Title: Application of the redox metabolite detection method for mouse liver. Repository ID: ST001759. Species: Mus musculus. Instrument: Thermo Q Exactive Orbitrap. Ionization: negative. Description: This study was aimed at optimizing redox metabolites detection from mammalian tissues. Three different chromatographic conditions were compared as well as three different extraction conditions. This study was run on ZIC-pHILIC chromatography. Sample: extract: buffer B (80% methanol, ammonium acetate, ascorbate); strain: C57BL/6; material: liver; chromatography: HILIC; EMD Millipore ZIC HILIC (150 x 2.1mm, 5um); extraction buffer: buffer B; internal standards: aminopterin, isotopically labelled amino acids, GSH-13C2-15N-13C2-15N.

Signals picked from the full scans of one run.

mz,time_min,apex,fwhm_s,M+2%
80.012,0.43,2.0e4,14,-
277.217,0.43,2.0e4,5,-
162.960,0.46,6.1e4,11,-
187.061,0.46,2.2e4,17,-
180.034,0.46,2.0e4,44,-
142.051,0.51,2.3e4,30,-
163.040,0.51,2.1e4,18,-
119.050,0.51,1.9e4,8,-
273.883,0.58,5.5e4,3,-
154.947,0.58,4.7e4,44,-
394.965,0.58,4.4e4,6,-
232.925,0.58,3.9e4,5,-
161.914,0.58,3.6e4,6,-
166.015,0.58,2.8e4,24,-
213.143,0.58,2.6e4,71,-
222.915,0.58,2.6e4,5,-
194.940,0.61,2.4e4,8,-
115.004,0.63,2.4e4,78,-
94.030,0.63,1.9e4,23,-
80.012,0.66,2.3e4,18,-
173.118,0.66,1.9e4,12,-
123.009,0.68,1.9e4,9,-
162.961,0.71,7.2e4,9,-
156.943,0.73,2.4e4,9,-
132.929,0.73,2.1e4,44,-
232.925,0.76,2.0e4,3,-
133.066,0.78,2.5e4,26,-
92.025,0.78,2.2e4,21,-
400.868,0.78,1.8e4,14,-
153.092,0.81,3.1e4,23,-
213.015,0.81,2.8e4,44,-
213.150,0.81,2.1e4,11,-
166.051,0.81,1.9e4,6,-
75.045,0.81,1.9e4,23,-
173.082,0.83,3.2e4,39,-
251.165,0.83,2.4e4,7,-
136.974,0.83,2.2e4,20,-
191.129,0.83,2.0e4,8,-
114.020,0.86,2.5e4,33,-
187.061,0.86,2.4e4,29,-
166.958,0.86,2.1e4,18,-
201.077,0.86,2.0e4,18,-
131.071,0.88,2.6e4,89,-
162.960,0.91,5.9e4,8,-
96.977,0.93,1.0e5,18,-
156.943,0.96,3.2e4,15,-
199.134,0.96,2.7e4,12,-
223.134,0.96,2.7e4,30,-
292.192,0.96,2.2e4,15,-
163.040,0.98,1.9e4,29,-
227.129,1.01,1.9e4,9,-
141.056,1.04,2.2e4,60,-
350.870,1.06,2.4e4,18,-
179.056,1.06,2.3e4,60,-
144.976,1.06,2.3e4,56,-
94.978,1.06,2.0e4,12,-
123.045,1.06,2.0e4,9,-
426.860,1.06,1.9e4,18,-
139.938,1.09,2.5e4,14,-
134.895,1.09,2.2e4,24,-
131.037,1.09,2.0e4,8,-
128.997,1.11,2.4e4,6,-
130.051,1.11,2.3e4,9,-
183.139,1.11,2.3e4,11,-
282.911,1.14,2.3e4,23,-
265.164,1.14,2.1e4,5,-
221.155,1.16,2.4e4,17,-
222.915,1.19,3.0e4,8,-
194.940,1.19,2.3e4,27,-
108.046,1.19,2.0e4,54,-
119.050,1.19,1.9e4,14,-
298.914,1.21,6.4e4,77,-
334.896,1.21,4.0e4,51,-
173.082,1.21,2.4e4,18,-
400.868,1.21,2.1e4,32,-
105.056,1.24,2.2e4,38,-
312.914,1.26,2.7e4,11,-
153.056,1.26,1.9e4,21,-
276.932,1.29,3.7e4,44,-
103.999,1.29,2.8e4,66,-
206.047,1.29,1.8e4,12,-
139.938,1.31,2.6e4,29,-
96.985,1.31,2.5e4,104,-
163.077,1.31,2.0e4,57,-
162.961,1.34,7.8e4,39,-
154.943,1.34,3.7e4,36,-
149.061,1.34,2.6e4,32,-
294.904,1.36,4.5e4,55,-
123.009,1.36,2.3e4,20,-
236.105,1.36,2.1e4,6,-
164.955,1.36,1.9e4,8,-
260.929,1.39,3.1e4,32,-
84.991,1.44,2.2e4,15,-
251.096,1.46,2.5e4,3,-
242.176,1.46,2.2e4,3,-
136.974,1.46,2.1e4,21,-
97.041,1.46,1.9e4,6,-
173.118,1.46,1.8e4,30,-
244.906,1.48,4.7e4,64,-
360.888,1.49,3.9e4,65,-
116.934,1.49,3.2e4,6,-
157.051,1.49,2.2e4,47,-
165.997,1.49,2.2e4,12,-
130.051,1.49,2.0e4,24,-
295.207,1.49,1.8e4,12,-
114.020,1.51,2.8e4,21,-
197.097,1.51,1.9e4,11,-
295.264,1.54,2.0e4,5,-
72.970,1.54,1.9e4,8,-
699.482,1.54,1.9e4,6,-
206.047,1.56,2.1e4,15,-
159.103,1.56,2.0e4,8,-
156.943,1.59,3.2e4,6,-
116.934,1.59,3.0e4,6,-
187.061,1.59,2.3e4,27,-
116.035,1.59,1.9e4,17,-
257.925,1.61,2.6e4,9,-
93.019,1.61,2.6e4,20,-
142.051,1.61,2.2e4,20,-
75.045,1.61,2.1e4,29,-
197.958,1.61,2.0e4,9,-
319.899,1.61,1.9e4,33,-
139.077,1.64,2.6e4,21,-
213.150,1.64,1.9e4,14,-
201.113,1.66,2.6e4,9,-
96.970,1.66,2.5e4,42,-
143.035,1.66,2.5e4,12,-
83.014,1.66,2.2e4,39,-
134.895,1.69,3.9e4,6,-
170.082,1.69,2.3e4,65,-
196.903,1.69,1.9e4,8,-
592.365,1.71,3.3e4,7,-
131.035,1.71,2.8e4,29,-
211.134,1.71,2.3e4,29,-
769.507,1.74,8.7e4,7,-
881.524,1.74,8.6e4,9,-
795.522,1.74,7.8e4,7,-
793.507,1.74,6.6e4,9,-
791.492,1.74,6.4e4,7,-
841.509,1.74,6.1e4,9,-
871.541,1.74,5.0e4,7,-
797.537,1.74,4.9e4,9,-
843.523,1.74,4.6e4,7,-
815.535,1.74,4.6e4,10,-
786.537,1.74,4.2e4,10,-
830.501,1.74,3.2e4,7,-
616.464,1.74,3.1e4,7,-
585.435,1.74,2.8e4,7,-
463.289,1.74,2.3e4,3,-
90.060,1.74,2.3e4,7,-
331.000,1.74,2.2e4,10,-
125.061,1.74,1.9e4,15,-
83.059,1.74,1.9e4,7,-
473.310,1.76,4.3e4,6,-
415.753,1.76,1.9e4,6,-
909.554,1.76,1.1e5,9,-
98.398,1.76,1.1e5,9,-
98.396,1.76,8.6e4,9,-
390.746,1.76,8.2e4,7,-
832.515,1.76,8.1e4,9,-
911.568,1.76,6.2e4,7,-
98.509,1.76,5.6e4,9,-
855.508,1.76,5.0e4,10,-
736.524,1.76,4.5e4,6,-
403.753,1.76,4.4e4,6,-
618.480,1.76,4.3e4,7,-
98.507,1.76,4.3e4,9,-
574.453,1.76,4.3e4,6,-
220.147,1.76,4.2e4,4,-
321.211,1.76,3.7e4,12,-
913.582,1.76,3.1e4,6,-
588.468,1.76,3.0e4,7,-
831.506,1.76,3.0e4,6,-
95.283,1.76,2.8e4,7,-
166.041,1.76,2.7e4,12,-
339.327,1.76,2.7e4,13,-
180.034,1.76,2.6e4,8,-
90.062,1.76,2.6e4,7,-
461.249,1.76,2.5e4,6,-
179.056,1.76,2.5e4,11,-
95.281,1.76,2.3e4,7,-
392.761,1.76,2.2e4,10,-
653.517,1.76,2.0e4,6,-
402.746,1.78,1.0e5,6,-
602.446,1.78,2.5e4,9,-
627.502,1.79,1.3e5,9,23
421.227,1.79,1.2e5,8,-
945.360,1.79,6.3e4,7,-
761.501,1.79,5.2e4,15,-
604.462,1.79,3.9e4,6,-
498.930,1.79,3.7e4,8,-
353.216,1.79,3.0e4,10,-
297.280,1.79,2.3e4,15,-
241.057,1.79,2.0e4,4,-
590.447,1.79,2.0e4,6,-
752.529,1.79,1.9e4,6,-
353.201,1.81,1.0e5,12,6
742.542,1.81,8.0e4,28,-
695.469,1.81,6.9e4,13,-
337.206,1.81,6.8e4,9,-
285.222,1.81,5.8e4,13,-
397.227,1.81,5.5e4,12,-
309.222,1.81,5.3e4,9,-
84.726,1.81,4.8e4,18,-
712.496,1.81,3.9e4,10,-
84.725,1.81,3.8e4,18,-
891.563,1.81,3.4e4,10,-
173.082,1.81,3.0e4,27,-
293.143,1.81,3.0e4,13,-
240.059,1.81,2.9e4,4,-
635.487,1.81,2.8e4,9,-
279.164,1.81,2.7e4,9,-
321.220,1.81,2.6e4,12,-
331.265,1.81,2.6e4,12,-
307.195,1.81,2.2e4,10,-
337.312,1.81,2.1e4,16,-
441.253,1.81,2.0e4,13,-
295.175,1.81,2.0e4,6,-
425.258,1.81,1.9e4,12,-
312.299,1.81,1.9e4,4,-
84.837,1.81,1.9e4,9,-
422.230,1.83,2.4e4,13,-
760.496,1.84,1.3e5,12,-
736.495,1.84,1.3e5,18,-
671.468,1.84,1.2e5,23,-
309.280,1.84,9.3e4,12,-
114.936,1.84,8.6e4,6,-
536.505,1.84,7.7e4,9,-
313.079,1.84,6.2e4,16,-
377.197,1.84,5.3e4,9,-
267.144,1.84,5.1e4,8,-
307.264,1.84,4.4e4,14,-
134.895,1.84,4.4e4,16,-
381.232,1.84,3.8e4,10,-
722.517,1.84,3.5e4,19,-
131.035,1.84,3.4e4,12,-
432.222,1.84,3.1e4,12,-
149.010,1.84,3.0e4,7,-
153.992,1.84,2.9e4,40,-
84.991,1.84,2.8e4,10,-
93.732,1.84,2.4e4,15,-
85.174,1.84,2.2e4,7,-
644.601,1.84,2.2e4,13,-
415.249,1.84,2.1e4,9,-
305.249,1.86,7.5e4,13,-
618.585,1.86,3.7e4,12,-
266.151,1.86,1.4e5,12,-
864.545,1.86,1.0e5,12,-
890.559,1.86,7.9e4,12,-
804.556,1.86,5.9e4,7,-
270.252,1.86,5.7e4,15,-
329.249,1.86,5.6e4,12,-
96.287,1.86,5.4e4,16,-
248.080,1.86,4.3e4,9,-
93.619,1.86,4.2e4,19,-
726.513,1.86,4.2e4,10,-
96.285,1.86,4.2e4,19,-
832.575,1.86,3.6e4,12,-
823.585,1.86,3.4e4,31,-
555.274,1.86,3.1e4,9,-
323.169,1.86,2.8e4,6,-
71.014,1.86,2.7e4,6,-
96.399,1.86,2.6e4,10,-
429.374,1.86,2.6e4,15,-
96.397,1.86,2.5e4,13,-
221.155,1.86,2.2e4,18,-
93.730,1.86,2.2e4,12,-
435.958,1.86,2.1e4,6,-
730.483,1.86,2.1e4,10,-
301.217,1.88,9.7e4,10,-
295.138,1.88,3.0e4,9,-
347.187,1.88,2.3e4,12,-
390.240,1.88,2.0e4,9,-
90.954,1.89,1.1e5,24,-
872.604,1.89,1.1e5,34,-
768.551,1.89,9.4e4,22,-
277.217,1.89,9.1e4,12,-
90.952,1.89,8.3e4,24,-
756.560,1.89,7.9e4,22,-
737.499,1.89,7.5e4,13,-
673.485,1.89,6.2e4,24,-
93.621,1.89,5.3e4,22,-
672.471,1.89,5.1e4,22,-
283.256,1.89,4.5e4,17,-
91.065,1.89,4.4e4,24,-
721.483,1.89,4.2e4,18,-
743.546,1.89,4.0e4,31,-
91.064,1.89,3.7e4,24,-
251.202,1.89,3.6e4,7,-
91.178,1.89,3.6e4,12,-
337.331,1.89,3.6e4,7,-
781.563,1.89,3.6e4,9,-
363.182,1.89,3.5e4,9,-
155.071,1.89,3.2e4,6,-
341.180,1.89,3.0e4,7,-
419.257,1.89,2.6e4,13,-
255.244,1.89,2.4e4,4,-
669.452,1.89,2.0e4,15,-
269.122,1.89,1.9e4,9,-
271.228,1.91,2.4e4,9,-
794.559,1.91,9.3e4,40,-
336.327,1.91,7.4e4,13,-
698.489,1.91,7.2e4,22,-
719.468,1.91,4.6e4,12,-
764.568,1.91,4.0e4,33,-
269.212,1.91,3.8e4,15,69
646.616,1.91,3.1e4,18,-
725.515,1.91,3.0e4,6,-
255.247,1.91,2.9e4,16,-
213.015,1.91,2.9e4,12,-
251.096,1.91,2.9e4,16,-
285.271,1.91,2.6e4,10,-
180.989,1.91,2.6e4,7,-
509.288,1.91,2.4e4,10,-
295.264,1.91,2.4e4,15,-
344.154,1.91,2.1e4,4,-
402.232,1.91,2.0e4,6,-
838.529,1.91,1.9e4,6,-
309.153,1.91,1.9e4,9,-
255.106,1.91,1.9e4,3,-
225.186,1.93,1.2e5,10,-
253.181,1.93,4.3e4,9,-
372.186,1.93,2.7e4,7,-
239.202,1.94,1.3e5,12,-
780.558,1.94,4.6e4,25,-
393.192,1.94,4.2e4,9,-
132.929,1.94,3.5e4,13,-
544.268,1.94,3.3e4,10,-
400.217,1.94,2.6e4,6,-
330.175,1.94,2.4e4,7,-
100.040,1.94,2.4e4,12,-
125.024,1.94,2.4e4,7,-
283.191,1.94,2.3e4,7,-
93.844,1.94,2.2e4,10,-
213.150,1.94,2.2e4,6,-
378.138,1.94,1.9e4,6,-
499.307,1.96,2.4e4,9,-
223.028,1.96,9.3e4,28,-
763.566,1.96,8.9e4,28,-
236.096,1.96,7.6e4,9,-
699.500,1.96,7.5e4,27,-
896.601,1.96,4.8e4,21,-
207.139,1.96,3.8e4,161,-
568.269,1.96,3.5e4,9,-
221.182,1.96,3.4e4,6,-
237.186,1.96,3.0e4,7,-
197.155,1.96,2.7e4,27,-
123.056,1.96,2.5e4,22,-
464.991,1.96,2.5e4,6,-
331.192,1.96,2.5e4,15,-
133.066,1.96,2.3e4,12,-
235.134,1.96,2.1e4,51,-
223.170,1.96,1.9e4,7,-
524.299,1.98,4.2e4,14,-
375.275,1.98,4.2e4,12,-
371.244,1.99,6.1e4,9,-
374.264,1.99,4.1e4,6,-
359.244,1.99,3.6e4,9,-
621.306,1.99,3.2e4,12,-
227.129,1.99,2.7e4,3,-
295.228,1.99,2.2e4,13,-
524.278,2.01,1.1e5,14,-
269.176,2.01,3.4e4,9,-
343.250,2.01,3.2e4,7,-
357.265,2.01,2.8e4,4,-
94.993,2.01,2.6e4,10,-
612.391,2.01,2.4e4,15,-
96.970,2.01,2.3e4,7,-
597.305,2.01,2.3e4,12,-
595.290,2.01,2.2e4,9,-
115.004,2.01,2.2e4,13,-
387.240,2.01,2.0e4,12,-
389.255,2.01,1.9e4,4,-
240.161,2.03,3.1e4,11,-
500.278,2.04,1.2e5,11,-
600.324,2.04,1.1e5,12,-
496.274,2.04,1.0e5,12,-
628.328,2.04,9.1e4,13,-
620.295,2.04,6.4e4,13,-
197.118,2.04,5.9e4,10,-
606.342,2.04,4.6e4,9,-
152.035,2.04,2.9e4,6,-
726.936,2.04,2.5e4,7,-
257.030,2.04,2.2e4,10,-
240.059,2.04,2.2e4,9,-
351.055,2.04,2.2e4,4,-
610.375,2.04,2.2e4,6,-
782.571,2.04,2.2e4,6,-
434.240,2.04,1.9e4,12,-
248.973,2.04,1.9e4,4,-
355.249,2.04,1.9e4,9,-
247.170,2.04,1.9e4,6,-
525.282,2.06,3.4e4,13,-
571.290,2.06,7.8e4,12,-
476.279,2.06,5.5e4,14,-
226.145,2.06,4.6e4,9,-
223.134,2.06,3.3e4,10,-
277.145,2.06,3.1e4,13,-
183.139,2.06,3.0e4,13,-
285.207,2.06,2.0e4,6,-
